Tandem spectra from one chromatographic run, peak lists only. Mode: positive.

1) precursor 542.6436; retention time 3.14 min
(133.085 : 100) (177.110 : 65) (221.135 : 48) (166.090 : 44) (188.102 : 41)
(337.102 : 32) (146.092 : 26) (210.120 : 25) (144.073 : 23) (539.300 : 22)
(102.065 : 21) (221.113 : 20) (540.251 : 20) (265.172 : 18)

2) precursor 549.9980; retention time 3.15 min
(337.105 : 100) (177.114 : 47) (89.054 : 33) (338.107 : 31) (133.084 : 28)
(155.097 : 26) (102.065 : 23) (146.091 : 18) (199.126 : 17) (547.292 : 17)
(144.075 : 15) (243.150 : 14) (134.088 : 12) (233.082 : 9)

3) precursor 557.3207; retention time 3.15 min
(133.083 : 100) (221.135 : 99) (89.056 : 87) (177.111 : 70) (210.116 : 66)
(146.090 : 63) (555.307 : 49) (554.344 : 47) (166.086 : 45) (124.079 : 36)
(232.129 : 35) (349.202 : 33) (555.369 : 31) (331.121 : 30)

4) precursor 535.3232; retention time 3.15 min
(533.279 : 100) (133.084 : 89) (535.324 : 70) (89.056 : 57) (177.114 : 36)
(80.051 : 29) (102.065 : 28) (249.110 : 25) (307.148 : 22) (221.143 : 19)
(448.043 : 19) (166.091 : 17) (338.118 : 16) (357.136 : 15)

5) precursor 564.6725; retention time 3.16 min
(133.085 : 100) (337.106 : 86) (177.111 : 73) (89.056 : 62) (199.126 : 44)
(124.078 : 41) (249.147 : 37) (338.102 : 28) (102.064 : 28) (155.099 : 25)
(249.110 : 24) (210.116 : 19) (309.173 : 15) (146.097 : 14)

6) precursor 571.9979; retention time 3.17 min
(133.081 : 100) (177.112 : 92) (89.054 : 58) (210.116 : 56) (365.136 : 51)
(570.315 : 44) (569.298 : 38) (188.103 : 33) (337.105 : 32) (166.089 : 30)
(569.334 : 27) (221.140 : 26) (569.977 : 24) (338.113 : 18)

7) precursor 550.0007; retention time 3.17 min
(337.105 : 100) (338.105 : 17) (133.083 : 16) (233.076 : 12) (547.288 : 9)
(155.098 : 8) (177.109 : 8) (547.260 : 7) (124.080 : 6) (199.123 : 6)
(338.146 : 6) (548.289 : 6) (190.122 : 6) (249.046 : 5)

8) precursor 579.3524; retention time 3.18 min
(133.085 : 100) (579.354 : 82) (577.331 : 75) (177.112 : 72) (89.055 : 44)
(337.102 : 28) (155.099 : 28) (365.138 : 25) (124.078 : 24) (199.121 : 23)
(102.063 : 22) (366.140 : 21) (146.093 : 19) (87.038 : 17)

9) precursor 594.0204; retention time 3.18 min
(133.084 : 100) (89.056 : 70) (177.110 : 40) (80.051 : 40) (124.079 : 32)
(265.169 : 26) (337.104 : 23) (155.096 : 22) (221.132 : 19) (188.102 : 19)
(592.318 : 19) (591.318 : 18) (232.130 : 15) (243.150 : 14)

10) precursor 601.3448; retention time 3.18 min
(601.336 : 100) (133.084 : 85) (221.141 : 46) (598.368 : 46) (177.110 : 36)
(124.079 : 33) (166.087 : 32) (89.055 : 30) (599.339 : 26) (144.074 : 21)
(219.138 : 20) (397.220 : 20) (594.347 : 19) (87.040 : 18)

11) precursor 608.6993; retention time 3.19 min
(133.083 : 100) (177.112 : 62) (221.136 : 36) (124.078 : 22) (243.152 : 21)
(188.099 : 20) (199.123 : 19) (606.989 : 19) (145.051 : 19) (175.096 : 18)
(606.655 : 18) (607.174 : 18) (89.055 : 17) (155.097 : 16)

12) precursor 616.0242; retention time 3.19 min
(177.112 : 100) (133.083 : 76) (168.105 : 40) (89.055 : 38) (614.338 : 35)
(613.352 : 34) (210.114 : 34) (124.079 : 32) (188.103 : 32) (614.007 : 31)
(337.102 : 30) (232.125 : 29) (540.013 : 28) (589.324 : 24)

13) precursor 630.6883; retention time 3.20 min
(630.684 : 100) (177.114 : 68) (133.084 : 47) (628.677 : 46) (337.108 : 42)
(210.119 : 34) (265.167 : 34) (89.055 : 33) (209.081 : 33) (166.084 : 33)
(232.125 : 32) (629.022 : 32) (199.127 : 27) (390.173 : 26)

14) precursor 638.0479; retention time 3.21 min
(133.083 : 100) (177.114 : 74) (155.096 : 54) (635.349 : 35) (87.041 : 26)
(199.125 : 24) (243.153 : 23) (221.136 : 21) (337.107 : 20) (90.059 : 19)
(144.076 : 18) (102.064 : 17) (581.301 : 16) (175.094 : 16)

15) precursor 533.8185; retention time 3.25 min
(133.086 : 100) (89.057 : 77) (166.085 : 41) (155.097 : 39) (134.086 : 33)
(199.121 : 33) (531.257 : 32) (124.079 : 27) (177.109 : 25) (532.223 : 22)
(243.146 : 21) (321.154 : 18) (245.134 : 18) (531.306 : 18)

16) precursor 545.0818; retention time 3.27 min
(337.106 : 100) (177.111 : 50) (133.082 : 31) (155.103 : 18) (89.054 : 18)
(199.123 : 13) (124.080 : 12) (335.182 : 12) (233.082 : 12) (146.093 : 12)
(87.039 : 11) (144.076 : 9) (460.103 : 9) (276.158 : 9)

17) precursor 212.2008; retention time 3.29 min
(212.201 : 100) (105.030 : 18) (149.055 : 17) (135.116 : 6) (99.040 : 4)
(150.063 : 4) (175.152 : 4) (193.149 : 3) (155.141 : 3) (137.090 : 3)
(142.993 : 3) (115.072 : 2) (136.133 : 2) (146.065 : 2)

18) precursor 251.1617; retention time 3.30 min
(251.161 : 100) (207.095 : 17) (192.084 : 13) (215.093 : 9) (134.971 : 9)
(171.104 : 9) (220.090 : 9) (124.966 : 8) (183.101 : 8) (238.113 : 8)
(235.132 : 7) (229.141 : 7) (224.110 : 7) (109.062 : 7)

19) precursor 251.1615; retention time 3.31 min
(251.161 : 100) (154.061 : 12) (107.069 : 10) (125.090 : 9) (167.065 : 9)
(208.141 : 8) (93.064 : 8) (234.157 : 8) (111.039 : 8) (145.052 : 8)
(204.155 : 8) (211.119 : 8) (211.098 : 7) (233.151 : 7)

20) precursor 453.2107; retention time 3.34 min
(451.266 : 100) (453.208 : 57) (335.184 : 26) (393.223 : 8) (336.182 : 6)
(165.086 : 6) (225.107 : 5) (125.093 : 5) (349.203 : 4) (177.115 : 4)
(377.190 : 3) (149.083 : 3) (249.145 : 3) (251.125 : 3)

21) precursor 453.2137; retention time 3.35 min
(453.210 : 100) (451.266 : 96) (335.184 : 15) (451.203 : 11) (450.246 : 8)
(393.220 : 6) (377.198 : 6) (244.146 : 4) (433.252 : 4) (309.161 : 4)
(336.181 : 4) (283.154 : 3) (349.204 : 3) (291.155 : 3)

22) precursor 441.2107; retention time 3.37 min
(441.213 : 100) (439.225 : 10) (403.217 : 6) (423.197 : 5) (295.159 : 5)
(313.049 : 5) (398.183 : 5) (117.090 : 4) (127.090 : 4) (322.059 : 4)
(333.193 : 4) (334.159 : 4) (367.212 : 4) (125.052 : 4)

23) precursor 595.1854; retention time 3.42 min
(133.084 : 100) (177.111 : 87) (89.056 : 74) (124.078 : 64) (102.064 : 52)
(146.092 : 42) (155.098 : 34) (80.050 : 29) (221.139 : 29) (199.126 : 23)
(144.075 : 21) (87.041 : 19) (243.146 : 17) (168.107 : 17)

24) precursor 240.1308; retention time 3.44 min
(163.074 : 100) (105.029 : 25) (117.089 : 12) (164.077 : 8)

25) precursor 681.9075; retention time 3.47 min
(133.084 : 100) (177.112 : 61) (365.139 : 44) (89.055 : 41) (124.078 : 29)
(221.138 : 25) (146.091 : 21) (87.040 : 21) (168.105 : 20) (337.109 : 18)
(366.140 : 18) (155.096 : 17) (199.126 : 14) (265.165 : 14)

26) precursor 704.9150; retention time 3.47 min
(133.083 : 100) (89.055 : 76) (177.109 : 49) (124.077 : 48) (221.135 : 40)
(155.097 : 35) (168.107 : 29) (146.093 : 28) (166.088 : 24) (188.106 : 20)
(471.189 : 20) (199.124 : 17) (254.142 : 17) (190.118 : 15)

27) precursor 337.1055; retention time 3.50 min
(337.105 : 100) (335.189 : 2) (335.220 : 1) (291.194 : 1) (226.104 : 1)
(335.164 : 1) (240.061 : 1) (317.146 : 1) (235.137 : 1) (319.195 : 1)
(288.161 : 1) (232.175 : 1) (331.088 : 1) (220.879 : 1)

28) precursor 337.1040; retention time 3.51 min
(337.105 : 100) (335.218 : 2) (335.183 : 2) (221.117 : 1) (149.039 : 1)
(335.140 : 1) (333.261 : 1) (295.187 : 1) (215.077 : 1) (236.094 : 1)
(319.184 : 1) (304.198 : 1) (149.072 : 1) (206.120 : 1)

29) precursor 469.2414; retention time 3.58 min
(469.244 : 100) (467.271 : 54) (467.235 : 29) (435.234 : 12) (267.122 : 12)
(467.337 : 11) (181.036 : 11) (274.167 : 10) (313.098 : 10) (466.259 : 10)
(346.995 : 10) (395.237 : 10) (153.075 : 10) (315.154 : 10)

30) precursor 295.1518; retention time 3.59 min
(295.152 : 100) (293.165 : 20) (169.090 : 16) (293.213 : 16) (109.098 : 12)
(257.259 : 12) (97.097 : 11) (125.056 : 11) (141.084 : 11) (166.083 : 10)
(172.119 : 10) (193.161 : 10) (215.027 : 10) (278.221 : 10)

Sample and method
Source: Homo sapiens
Mass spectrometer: maXis
Material: skin
Clinical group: healthy
Title: DrugMetabolism
